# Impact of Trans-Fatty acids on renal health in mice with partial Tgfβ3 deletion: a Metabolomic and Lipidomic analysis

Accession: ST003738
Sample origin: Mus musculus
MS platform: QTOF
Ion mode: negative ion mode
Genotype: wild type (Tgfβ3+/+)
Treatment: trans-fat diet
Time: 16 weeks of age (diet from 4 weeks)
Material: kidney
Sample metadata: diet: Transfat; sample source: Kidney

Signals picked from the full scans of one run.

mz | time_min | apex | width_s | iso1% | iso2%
580.234 | 3.81 | 2.7e3 | 9 | 33 | -
623.217 | 3.81 | 2.2e3 | 16 | - | -
369.013 | 3.81 | 1.5e3 | 511 | - | -
504.182 | 3.81 | 1.0e3 | 7 | - | -
552.367 | 3.84 | 1.6e3 | 27 | - | -
152.995 | 3.84 | 1.3e3 | 57 | - | -
546.283 | 3.86 | 1.3e3 | 16 | - | -
792.069 | 3.86 | 1.1e3 | 9 | - | -
480.182 | 3.88 | 2.6e3 | 9 | 27 | -
494.162 | 3.88 | 2.5e3 | 9 | 32 | -
595.094 | 3.88 | 2.3e3 | 9 | 37 | 36
439.209 | 3.88 | 1.8e3 | 8 | - | -
571.094 | 3.88 | 1.7e3 | 12 | - | -
280.985 | 3.88 | 1.0e3 | 41 | - | -
425.164 | 3.89 | 2.8e3 | 9 | 33 | -
279.234 | 3.89 | 1.7e3 | 10 | - | -
456.183 | 3.89 | 1.7e3 | 7 | - | -
184.951 | 3.89 | 1.5e3 | 340 | - | -
465.209 | 3.89 | 1.3e3 | 9 | - | -
470.161 | 3.89 | 1.3e3 | 10 | 50 | -
405.174 | 3.89 | 1.2e3 | 6 | - | -
441.209 | 3.89 | 1.1e3 | 9 | - | -
566.092 | 3.89 | 1.1e3 | 10 | - | -
119.010 | 3.91 | 1.2e3 | 9 | - | -
221.974 | 3.93 | 1.6e3 | 10 | - | -
415.210 | 3.93 | 1.2e3 | 8 | - | -
484.915 | 3.93 | 1.0e3 | 90 | - | -
668.287 | 3.96 | 1.4e3 | 17 | 52 | -
409.273 | 3.96 | 1.0e3 | 22 | - | -
186.935 | 3.99 | 1.1e3 | 33 | - | -
713.285 | 4.03 | 1.0e3 | 16 | - | -
509.345 | 4.04 | 1.4e3 | 16 | - | -
158.940 | 4.04 | 1.1e3 | 128 | - | -
340.849 | 4.06 | 1.0e3 | 15 | - | -
119.010 | 4.18 | 1.3e3 | 18 | - | -
221.971 | 4.19 | 1.4e3 | 13 | - | -
310.986 | 4.19 | 9.8e2 | 28 | - | -
419.257 | 4.21 | 1.7e3 | 13 | - | -
330.031 | 4.23 | 2.3e3 | 364 | - | -
292.980 | 4.23 | 1.5e3 | 110 | - | -
